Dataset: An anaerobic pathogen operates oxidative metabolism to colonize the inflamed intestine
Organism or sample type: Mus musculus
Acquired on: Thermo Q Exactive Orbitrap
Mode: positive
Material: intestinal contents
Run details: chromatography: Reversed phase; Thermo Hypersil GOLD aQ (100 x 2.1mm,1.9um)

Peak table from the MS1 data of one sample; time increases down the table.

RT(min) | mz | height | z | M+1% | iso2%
6.14 | 263.1425 | 9.1e5 | 1 | 12 | 4
6.16 | 578.2798 | 1.0e6 | 1 | 26 | -
6.17 | 344.2278 | 1.1e6 | 1 | 14 | -
6.18 | 516.8012 | 2.3e6 | 2 | 50 | -
6.18 | 344.8698 | 1.6e6 | 3 | 52 | -
6.19 | 556.2977 | 2.4e6 | 1 | 25 | 5
6.20 | 346.1973 | 1.3e6 | 1 | 16 | -
6.21 | 300.1555 | 1.2e6 | 1 | 13 | -
6.21 | 307.0925 | 9.5e5 | 1 | 16 | -
6.24 | 246.1701 | 1.0e6 | 1 | 13 | -
6.26 | 261.1446 | 1.4e6 | 1 | 13 | -
6.28 | 627.8001 | 1.0e6 | 2 | 50 | -
6.28 | 332.0975 | 8.8e5 | 1 | 15 | -
6.28 | 118.0862 | 1.9e6 | - | - | -
6.28 | 265.1547 | 1.7e6 | 1 | 15 | -
6.28 | 401.7371 | 1.4e6 | 2 | 34 | -
6.29 | 393.1516 | 1.0e6 | 1 | 17 | -
6.31 | 359.2288 | 1.1e6 | 1 | 15 | -
6.33 | 362.2172 | 1.1e6 | 1 | 19 | -
6.34 | 289.1394 | 2.0e6 | 1 | 13 | -
6.34 | 373.2809 | 1.2e6 | 1 | 18 | -
6.35 | 118.0862 | 1.9e6 | - | - | -
6.35 | 377.1456 | 1.9e6 | 1 | 20 | 2
6.36 | 494.6231 | 1.1e6 | 3 | 61 | -
6.37 | 245.1861 | 2.1e6 | 1 | 13 | -
6.37 | 118.0862 | 1.8e6 | - | - | -
6.38 | 510.2541 | 2.3e6 | 2 | 44 | -
6.38 | 306.1183 | 1.3e6 | 1 | 15 | -
6.39 | 320.1241 | 2.9e6 | 1 | 19 | -
6.42 | 660.2262 | 8.7e5 | 1 | 30 | 8
6.43 | 118.0862 | 1.8e6 | - | - | -
6.47 | 493.2809 | 1.9e6 | 1 | 28 | 4
6.47 | 227.1278 | 2.8e6 | 1 | 15 | -
6.47 | 324.1111 | 1.1e6 | 1 | 13 | 4
6.47 | 244.1544 | 1.1e6 | 1 | 15 | -
6.51 | 401.2031 | 1.2e6 | - | - | -
6.52 | 318.2024 | 1.3e6 | 1 | 11 | -
6.54 | 253.6580 | 2.5e6 | 2 | 22 | -
6.54 | 118.0862 | 1.9e6 | - | - | -
6.54 | 506.3089 | 1.2e6 | 1 | 24 | -
6.54 | 358.2084 | 8.5e5 | 2 | 29 | -
6.59 | 229.0973 | 1.7e6 | 1 | 15 | -
6.61 | 245.1861 | 3.3e6 | 1 | 13 | -
6.61 | 311.6815 | 1.8e6 | 2 | 30 | -
6.62 | 622.3559 | 1.0e6 | 1 | 31 | 7
6.63 | 426.4835 | 2.6e6 | 2 | 47 | -
6.63 | 426.7344 | 2.4e6 | - | - | -
6.63 | 568.3090 | 1.9e6 | 3 | 93 | -
6.63 | 337.1869 | 9.5e5 | 1 | 17 | -
6.65 | 311.1212 | 9.3e5 | 1 | 12 | -
6.65 | 252.0867 | 2.8e6 | 1 | 11 | -
6.65 | 565.1552 | 1.8e6 | 1 | 29 | 6
6.65 | 177.0547 | 1.3e6 | 1 | 12 | -
6.66 | 588.7750 | 2.5e6 | 2 | 36 | -
6.66 | 784.3631 | 2.3e6 | 3 | 127 | -
6.66 | 588.5243 | 2.0e6 | 2 | 85 | -
6.66 | 339.1550 | 2.8e6 | 1 | 17 | -
6.67 | 288.1917 | 1.0e6 | 1 | 15 | -
6.67 | 83.0609 | 8.8e5 | - | - | -
6.68 | 302.2073 | 3.2e6 | 1 | 15 | -
6.68 | 573.7947 | 1.4e6 | 2 | 66 | -
6.69 | 118.0861 | 1.9e6 | - | - | -
6.69 | 672.8593 | 9.8e5 | 2 | 60 | -
6.70 | 430.2659 | 8.4e5 | 1 | 19 | -
6.71 | 481.1792 | 8.4e5 | 1 | 26 | -
6.71 | 283.1076 | 2.7e6 | 1 | 17 | -
6.72 | 516.1947 | 1.9e6 | 1 | 14 | 10
6.72 | 440.2502 | 8.8e5 | 1 | 34 | -
6.72 | 229.0975 | 2.8e6 | 1 | 12 | 4
6.72 | 269.0898 | 2.5e6 | 1 | 10 | 5
6.73 | 515.1907 | 8.3e6 | - | - | -
6.73 | 365.1740 | 1.2e6 | 1 | 18 | -
6.73 | 492.2024 | 1.0e6 | - | - | -
6.74 | 514.1844 | 1.0e6 | - | - | -
6.74 | 83.0608 | 9.4e5 | - | - | -
6.75 | 246.1018 | 3.3e6 | - | - | -
6.75 | 118.0862 | 2.0e6 | - | - | -
6.75 | 387.2600 | 2.0e6 | 1 | 20 | -
6.76 | 344.7067 | 1.4e6 | 2 | 34 | -
6.76 | 83.0609 | 8.8e5 | - | - | -
6.77 | 388.2540 | 1.0e6 | 1 | 22 | -
6.78 | 325.1394 | 2.4e6 | 1 | 15 | -
6.81 | 632.2773 | 1.0e6 | 1 | 30 | 6
6.81 | 234.1489 | 1.1e6 | 1 | 15 | -
6.83 | 346.1972 | 1.1e6 | 1 | 17 | -
6.83 | 388.2210 | 1.2e6 | 2 | 35 | -
6.83 | 302.1135 | 1.2e6 | 1 | 18 | -
6.86 | 652.8055 | 1.8e6 | 2 | 61 | -
6.92 | 282.1699 | 2.3e6 | 1 | 16 | -
6.92 | 305.1358 | 1.7e6 | 1 | 19 | -
6.92 | 566.7670 | 1.6e6 | 2 | 66 | -
6.92 | 247.1328 | 1.3e6 | 1 | 15 | -
6.92 | 344.8697 | 1.9e6 | 3 | 61 | -
6.93 | 516.8011 | 1.3e6 | 2 | 55 | -
6.93 | 315.1661 | 1.5e6 | 1 | 17 | -
6.93 | 550.2144 | 9.4e5 | 1 | 30 | -
6.94 | 328.2229 | 1.8e6 | 1 | 19 | -
6.94 | 85.0845 | 9.6e5 | - | - | -
6.94 | 643.8201 | 1.2e6 | 2 | 67 | -
6.95 | 587.1370 | 1.4e6 | - | - | -
6.96 | 118.0862 | 1.9e6 | - | - | -
7.02 | 111.1168 | 9.6e5 | 1 | 9 | -
7.04 | 565.1553 | 3.8e6 | 1 | 27 | 5
7.04 | 346.1972 | 2.7e6 | 1 | 16 | -
7.04 | 118.0862 | 1.9e6 | - | - | -
7.05 | 270.1650 | 4.4e6 | 2 | 32 | -
7.05 | 393.2858 | 1.2e6 | 1 | 21 | -
7.05 | 147.0441 | 1.1e6 | 1 | 12 | -
7.05 | 631.3661 | 9.1e5 | 1 | 33 | -
7.06 | 360.2128 | 1.1e6 | 1 | 19 | -
7.06 | 589.3102 | 9.6e5 | 2 | 60 | -
7.07 | 369.1656 | 8.5e6 | 1 | 18 | 2
7.07 | 391.1474 | 1.4e6 | 1 | 17 | -
7.08 | 663.3803 | 1.8e6 | 2 | 79 | -
7.09 | 442.5894 | 9.7e5 | 3 | 64 | -
7.11 | 245.1861 | 6.4e6 | 1 | 13 | 1
7.11 | 650.8407 | 1.2e6 | 2 | 58 | -
7.12 | 378.1296 | 1.3e6 | 1 | 18 | -
7.16 | 453.5868 | 9.4e5 | 3 | 62 | -
7.17 | 192.0656 | 1.2e6 | - | - | -
7.18 | 538.2861 | 4.2e6 | 1 | 27 | 5
7.18 | 209.1537 | 2.3e6 | 1 | 15 | -
7.18 | 409.7240 | 2.1e6 | 2 | 44 | -
7.18 | 118.0862 | 1.8e6 | - | - | -
7.18 | 207.1381 | 1.6e6 | - | - | -
7.18 | 695.3193 | 1.1e6 | 2 | 67 | -
7.20 | 207.1381 | 2.6e6 | 1 | 15 | -
7.20 | 685.3754 | 1.7e6 | 2 | 67 | -
7.20 | 248.1144 | 1.3e6 | 1 | 14 | 6
7.20 | 387.2013 | 2.5e6 | 1 | 19 | 2
7.20 | 519.2439 | 9.0e5 | 1 | 28 | -
7.20 | 541.2258 | 8.5e5 | 1 | 28 | -
7.21 | 565.1554 | 5.7e6 | 1 | 28 | 6
7.21 | 146.0601 | 2.1e6 | 1 | 9 | -
7.21 | 207.0653 | 1.4e6 | 1 | 11 | -
7.21 | 192.0656 | 7.0e6 | 1 | 11 | 1
7.21 | 214.0475 | 1.1e6 | 1 | 12 | -
7.22 | 597.1451 | 1.1e6 | 1 | 29 | 7
7.22 | 589.2707 | 1.4e6 | 2 | 58 | -
7.22 | 207.0653 | 1.2e6 | 1 | 12 | -
7.23 | 435.2583 | 2.5e6 | 2 | 47 | -
7.23 | 346.2220 | 1.4e6 | 3 | 56 | -
7.23 | 431.0974 | 1.2e6 | 1 | 22 | 3
7.23 | 518.8295 | 1.2e6 | 2 | 63 | -
7.24 | 394.7426 | 1.1e6 | - | - | -
7.24 | 460.7454 | 9.7e5 | 2 | 51 | -
7.25 | 85.0846 | 9.4e5 | - | - | -
7.26 | 279.1704 | 1.4e6 | 1 | 16 | -
7.28 | 118.0862 | 1.9e6 | - | - | -
7.28 | 487.3057 | 9.6e5 | 2 | 48 | -
7.29 | 587.1372 | 1.1e6 | - | - | -
7.29 | 432.2804 | 1.0e6 | 1 | 19 | -
7.32 | 417.1180 | 2.0e6 | 1 | 22 | 3
7.32 | 118.0862 | 1.9e6 | - | - | -
7.33 | 291.1634 | 8.7e5 | 2 | 31 | -
7.38 | 440.8210 | 1.6e6 | - | - | -
7.38 | 550.7744 | 1.3e6 | 2 | 34 | -
7.38 | 550.5237 | 1.1e6 | 2 | 89 | -
7.38 | 441.0215 | 9.5e5 | - | - | -
7.38 | 733.6957 | 8.5e5 | 3 | 115 | -
7.38 | 276.1581 | 1.2e6 | 2 | 33 | -
7.38 | 440.6204 | 1.1e6 | 1 | 8 | -
7.39 | 209.1173 | 1.5e6 | 1 | 15 | -
7.39 | 567.1344 | 1.2e6 | 1 | 29 | 7
7.40 | 171.1380 | 9.1e5 | 1 | 10 | -
7.43 | 118.0863 | 1.8e6 | - | - | -
7.43 | 316.1213 | 9.7e5 | 1 | 13 | -
7.43 | 320.7232 | 1.4e6 | 2 | 32 | -
7.44 | 241.1071 | 1.4e6 | 1 | 13 | -
7.44 | 663.3112 | 8.4e5 | 2 | 64 | -
7.44 | 118.0862 | 2.0e6 | - | - | -
7.44 | 83.0609 | 1.1e6 | - | - | -
7.44 | 258.1337 | 8.8e5 | 1 | 14 | -
7.46 | 385.1604 | 2.0e6 | 1 | 17 | -
7.46 | 297.1445 | 1.2e6 | 1 | 16 | -
7.46 | 207.0652 | 8.7e5 | - | - | -
7.47 | 247.1442 | 2.5e6 | 2 | 37 | -
7.47 | 429.2708 | 1.1e6 | 1 | 21 | -
7.47 | 338.1709 | 1.7e6 | 1 | 17 | -
7.47 | 323.1237 | 1.2e6 | 1 | 17 | -
7.48 | 349.1505 | 1.2e6 | 1 | 17 | -
7.48 | 225.0758 | 8.5e5 | 1 | 15 | -
7.49 | 565.1552 | 2.4e6 | 1 | 31 | 6
7.49 | 597.1449 | 2.4e6 | 1 | 30 | 6
7.49 | 207.0652 | 2.4e6 | 1 | 10 | -
7.49 | 614.1714 | 2.2e6 | 1 | 29 | 7
7.49 | 495.2877 | 1.4e6 | 1 | 13 | -
7.50 | 207.0653 | 2.1e6 | 1 | 12 | -
7.50 | 475.2244 | 1.4e6 | 2 | 48 | -
7.50 | 209.1173 | 1.4e6 | - | - | -
7.50 | 227.1278 | 8.3e6 | 1 | 13 | 1
7.50 | 249.1097 | 1.1e6 | 1 | 15 | -
7.51 | 457.7870 | 1.8e6 | 2 | 55 | -
7.53 | 525.6108 | 9.7e5 | 3 | 86 | -
7.53 | 83.0609 | 9.8e5 | - | - | -
7.54 | 565.7699 | 9.0e5 | 2 | 46 | -
7.54 | 584.1612 | 1.7e6 | 1 | 27 | 7
7.54 | 567.1346 | 1.5e6 | 1 | 28 | 7
7.55 | 425.7665 | 2.2e6 | 2 | 38 | -
7.55 | 177.0547 | 1.2e6 | 1 | 10 | -
7.57 | 550.6094 | 8.3e5 | 3 | 77 | -
7.61 | 454.2337 | 1.3e6 | 1 | 28 | -
7.61 | 177.0548 | 8.4e5 | - | - | -
7.64 | 384.2228 | 9.6e5 | 1 | 18 | -
7.67 | 400.7713 | 2.5e6 | 2 | 40 | -
7.67 | 279.1704 | 1.5e6 | 1 | 15 | -
7.67 | 702.3307 | 8.4e5 | 3 | 108 | -
7.67 | 330.2387 | 1.1e6 | 1 | 18 | -
7.69 | 454.2336 | 1.7e6 | 1 | 28 | 3
7.71 | 469.6017 | 3.0e6 | 3 | 82 | -
7.71 | 703.8987 | 2.4e6 | 2 | 73 | -
7.71 | 118.0862 | 1.9e6 | - | - | -
7.71 | 352.4530 | 1.4e6 | 2 | 36 | -
7.71 | 352.7038 | 1.0e6 | - | - | -
7.74 | 384.7525 | 1.8e6 | 2 | 36 | -
7.75 | 362.1743 | 8.6e5 | 1 | 18 | 5
7.76 | 177.0547 | 1.1e6 | - | - | -
7.77 | 537.1242 | 1.0e6 | 1 | 27 | 7
7.78 | 428.2045 | 9.2e5 | 1 | 18 | -
7.82 | 516.9426 | 2.0e6 | 3 | 83 | -
7.82 | 118.0862 | 1.9e6 | - | - | -
7.82 | 774.9097 | 1.2e6 | 2 | 71 | -
7.83 | 565.1554 | 2.4e6 | 1 | 26 | 5
7.83 | 489.2556 | 9.6e5 | 1 | 24 | 5
7.85 | 394.1973 | 9.7e5 | 1 | 23 | -
7.86 | 252.0867 | 2.4e6 | 1 | 15 | -
7.89 | 437.2651 | 1.3e6 | 2 | 45 | -
7.90 | 118.0862 | 1.8e6 | - | - | -
7.90 | 438.7507 | 1.2e6 | 2 | 43 | -
7.92 | 413.1742 | 1.5e6 | 1 | 19 | 4
7.93 | 523.2551 | 8.9e5 | 2 | 58 | -
7.94 | 334.9454 | 1.0e6 | - | - | -
7.95 | 446.2582 | 1.1e6 | 3 | 82 | -
7.95 | 335.1962 | 8.3e5 | - | - | -
7.96 | 559.3087 | 1.0e6 | 1 | 25 | 4
7.98 | 118.0862 | 1.9e6 | - | - | -
7.99 | 438.7506 | 8.0e6 | 2 | 47 | -
7.99 | 876.4937 | 8.8e5 | 1 | 46 | 15
8.02 | 422.2021 | 2.4e6 | 1 | 21 | 4
8.03 | 316.2231 | 2.4e6 | 1 | 15 | -
8.03 | 405.1690 | 1.4e6 | 1 | 18 | 5
8.03 | 297.1446 | 3.5e6 | 1 | 16 | -
8.03 | 83.0609 | 9.6e5 | - | - | -
8.04 | 319.1264 | 1.6e6 | 1 | 15 | -
8.04 | 479.7821 | 2.8e6 | 2 | 46 | -
8.06 | 548.3242 | 6.9e6 | 2 | 60 | -
8.09 | 227.0915 | 1.1e6 | 1 | 11 | -
8.11 | 586.3196 | 2.4e6 | 2 | 62 | -
8.12 | 302.2075 | 5.8e6 | 1 | 14 | 1
8.12 | 279.1704 | 2.6e6 | 1 | 15 | -
8.13 | 581.3130 | 7.5e6 | 2 | 58 | -
8.13 | 373.2445 | 8.8e5 | 1 | 21 | -
8.15 | 118.0862 | 1.9e6 | - | - | -
8.17 | 584.1611 | 9.4e5 | 1 | 24 | -
8.19 | 423.1982 | 1.4e6 | - | - | -
8.22 | 365.1708 | 1.8e6 | 1 | 18 | -
8.26 | 226.1439 | 2.1e6 | 1 | 13 | -
8.27 | 438.2389 | 3.5e6 | 1 | 26 | 4
8.27 | 416.2504 | 2.3e6 | 2 | 44 | -
8.27 | 118.0862 | 2.0e6 | - | - | -
8.29 | 222.0762 | 2.2e6 | 1 | 12 | -
8.30 | 306.8556 | 1.7e6 | 3 | 47 | -
8.31 | 422.2021 | 1.8e6 | 1 | 18 | 3
8.32 | 720.3962 | 1.6e6 | 2 | 73 | -
8.32 | 395.1814 | 1.1e6 | 1 | 21 | -
8.35 | 565.6030 | 2.5e6 | 3 | 82 | -
8.35 | 554.1505 | 8.9e5 | - | - | -
8.35 | 208.0969 | 8.4e5 | 1 | 16 | -
8.36 | 697.8163 | 9.4e5 | - | - | -
8.37 | 147.0441 | 2.7e6 | 1 | 11 | -
8.37 | 491.2612 | 1.7e6 | 2 | 43 | -
8.37 | 83.0608 | 1.1e6 | - | - | -
8.38 | 292.2018 | 2.6e6 | 1 | 17 | -
8.38 | 219.6231 | 8.3e5 | 2 | 30 | -
8.38 | 118.0862 | 2.1e6 | - | - | -
8.38 | 706.3296 | 1.0e6 | - | - | -
8.38 | 83.0608 | 9.8e5 | - | - | -
8.38 | 85.0845 | 9.4e5 | - | - | -
8.39 | 332.2178 | 3.1e6 | 1 | 18 | -
8.41 | 374.2447 | 2.0e6 | 3 | 62 | -
8.41 | 560.8636 | 1.3e6 | 2 | 63 | -
8.41 | 456.4765 | 2.6e6 | - | - | -
8.41 | 328.1865 | 9.8e5 | 1 | 19 | -
8.42 | 271.0600 | 1.6e6 | 1 | 16 | -
8.43 | 910.4413 | 2.5e6 | 2 | 96 | -
8.43 | 118.0862 | 2.0e6 | - | - | -
8.44 | 444.7506 | 1.0e6 | 2 | 49 | -
8.45 | 585.3300 | 1.3e6 | 2 | 65 | -
8.48 | 318.1813 | 9.2e5 | - | - | -
8.48 | 439.1865 | 1.3e6 | 1 | 27 | 4
8.50 | 118.0862 | 1.9e6 | - | - | -
8.51 | 316.2231 | 1.2e6 | 1 | 17 | -
8.52 | 302.2075 | 1.9e6 | 1 | 14 | -
8.52 | 348.2079 | 1.0e6 | 2 | 38 | -
8.55 | 510.2183 | 1.0e6 | 1 | 23 | 4
8.55 | 608.3163 | 8.8e5 | 2 | 72 | -
8.56 | 118.0862 | 2.0e6 | - | - | -
8.58 | 291.0975 | 6.1e6 | 1 | 14 | 1
8.58 | 701.9023 | 1.1e6 | 2 | 83 | -
8.59 | 468.2707 | 9.5e5 | 3 | 86 | -
8.60 | 380.2180 | 1.2e6 | 1 | 21 | -
8.61 | 118.0862 | 1.9e6 | - | - | -
8.64 | 468.2495 | 7.8e6 | 1 | 29 | 4
8.65 | 482.7719 | 9.2e5 | 2 | 55 | -
8.65 | 397.1793 | 1.3e6 | 1 | 20 | -
8.66 | 687.8437 | 9.2e5 | 2 | 76 | -
8.69 | 206.0813 | 8.8e5 | - | - | -
8.72 | 83.0609 | 1.1e6 | - | - | -
8.73 | 118.0862 | 2.2e6 | - | - | -
8.73 | 453.2344 | 1.1e6 | 1 | 25 | -
8.74 | 85.0846 | 9.5e5 | - | - | -
8.75 | 611.3490 | 9.6e5 | 1 | 11 | -
8.77 | 610.8474 | 1.4e6 | - | - | -
8.77 | 438.2388 | 1.3e6 | 1 | 26 | -
8.77 | 83.0609 | 9.1e5 | - | - | -
8.77 | 433.1130 | 1.7e6 | 1 | 27 | -
8.78 | 83.0609 | 9.2e5 | - | - | -
8.79 | 118.0862 | 2.0e6 | - | - | -
8.80 | 447.0923 | 1.5e6 | 1 | 25 | 5
8.81 | 232.0970 | 1.7e6 | 1 | 14 | -
8.83 | 515.2576 | 8.4e6 | 2 | 57 | -
8.84 | 545.3007 | 1.1e6 | 2 | 56 | -
8.85 | 118.0862 | 1.8e6 | - | - | -
8.87 | 498.2599 | 1.5e6 | 1 | 30 | 4
8.88 | 83.0609 | 9.6e5 | - | - | -
8.88 | 207.0653 | 1.2e6 | - | - | -
8.89 | 771.2129 | 1.5e6 | 1 | 39 | 13
8.89 | 614.1716 | 2.2e6 | 1 | 29 | 6
8.90 | 613.3428 | 1.1e6 | 2 | 70 | -
8.91 | 118.0862 | 2.0e6 | - | - | -
8.94 | 118.0862 | 1.9e6 | - | - | -
8.94 | 621.3219 | 1.1e6 | 1 | 28 | 7
8.95 | 599.3400 | 3.1e6 | 1 | 30 | 5
9.00 | 83.0609 | 9.7e5 | - | - | -
9.01 | 639.1555 | 8.9e5 | 1 | 35 | 8
9.02 | 207.0653 | 1.0e6 | 1 | 13 | -
9.03 | 665.3758 | 8.8e5 | 2 | 63 | -
9.03 | 207.0653 | 8.3e5 | - | - | -
9.08 | 510.6156 | 8.7e5 | 1 | 11 | -
9.08 | 584.1609 | 1.4e6 | 1 | 28 | 6
9.10 | 255.0651 | 4.0e6 | 1 | 16 | -
9.11 | 472.7693 | 8.0e6 | 2 | 49 | -
9.11 | 335.0218 | 7.0e6 | 1 | 16 | 4
9.11 | 639.3235 | 1.6e6 | 1 | 34 | 8
9.12 | 118.0862 | 2.1e6 | - | - | -
9.12 | 546.3265 | 1.6e6 | 2 | 54 | -
9.12 | 83.0609 | 1.1e6 | 1 | 8 | -
9.13 | 239.1390 | 3.3e6 | 1 | 13 | -
9.13 | 232.0968 | 2.3e6 | 1 | 16 | -
9.15 | 715.0230 | 1.3e6 | 3 | 110 | -
9.19 | 163.1329 | 1.1e6 | - | - | -
9.19 | 656.1821 | 8.9e5 | 1 | 31 | 7
9.22 | 609.1451 | 9.0e5 | 1 | 30 | 8
9.23 | 163.1329 | 1.7e6 | - | - | -
9.25 | 118.0862 | 2.0e6 | - | - | -
9.26 | 163.1330 | 1.8e6 | - | - | -
9.26 | 554.1506 | 1.1e6 | 1 | 28 | -
9.27 | 177.0547 | 1.2e6 | 1 | 10 | -
9.28 | 118.0862 | 2.0e6 | - | - | -
9.28 | 163.1329 | 1.9e6 | - | - | -
9.29 | 285.0758 | 9.3e5 | 1 | 18 | -
9.30 | 118.0862 | 2.0e6 | - | - | -
9.30 | 626.1717 | 9.8e5 | 1 | 30 | 7
9.31 | 714.3457 | 1.6e6 | 1 | 34 | 8
9.32 | 516.2496 | 1.0e6 | 1 | 30 | 6
9.33 | 163.1330 | 2.2e6 | - | - | -
9.33 | 350.2074 | 1.0e6 | 1 | 20 | -
9.33 | 652.0264 | 1.9e6 | 3 | 101 | -
9.34 | 464.2869 | 1.0e6 | 3 | 86 | -
9.38 | 564.5988 | 1.4e6 | 3 | 99 | -
9.41 | 336.1917 | 8.6e5 | 1 | 19 | -
9.45 | 446.4949 | 9.5e5 | - | - | -
9.46 | 891.4807 | 8.9e5 | 1 | 45 | -
9.46 | 594.6565 | 2.3e6 | 3 | 97 | -
9.46 | 446.2441 | 1.0e6 | 2 | 43 | -
9.47 | 639.1921 | 9.3e5 | 1 | 30 | 7
9.49 | 163.1330 | 2.9e6 | 1 | 9 | -
9.49 | 118.0862 | 2.1e6 | - | - | -
9.49 | 596.3404 | 1.3e6 | 2 | 71 | -
9.49 | 242.1387 | 1.0e6 | 1 | 14 | -
9.51 | 118.0862 | 2.1e6 | - | - | -
9.55 | 163.1329 | 2.4e6 | - | - | -
9.55 | 477.2710 | 3.1e6 | 1 | 28 | 4
9.59 | 151.0755 | 1.0e6 | 1 | 10 | -
9.60 | 118.0862 | 2.1e6 | - | - | -
9.63 | 181.0860 | 1.8e6 | - | - | -
9.65 | 163.1330 | 1.2e6 | - | - | -
9.65 | 181.0860 | 2.8e6 | 1 | 11 | -
9.65 | 118.0862 | 2.1e6 | - | - | -
9.65 | 361.1428 | 1.2e6 | 1 | 15 | 5
9.67 | 271.0601 | 3.1e6 | 1 | 17 | -
9.69 | 243.0878 | 9.1e5 | 1 | 14 | -
9.70 | 465.2346 | 1.1e6 | 1 | 23 | -
9.72 | 680.3509 | 1.7e6 | 2 | 71 | -
9.73 | 118.0862 | 2.0e6 | - | - | -
9.76 | 645.2392 | 1.1e6 | 1 | 36 | 8
9.76 | 667.2211 | 9.4e5 | 1 | 34 | 8
9.81 | 118.0862 | 2.1e6 | - | - | -
9.87 | 83.0609 | 1.1e6 | - | - | -
9.87 | 427.4452 | 9.7e5 | - | - | -
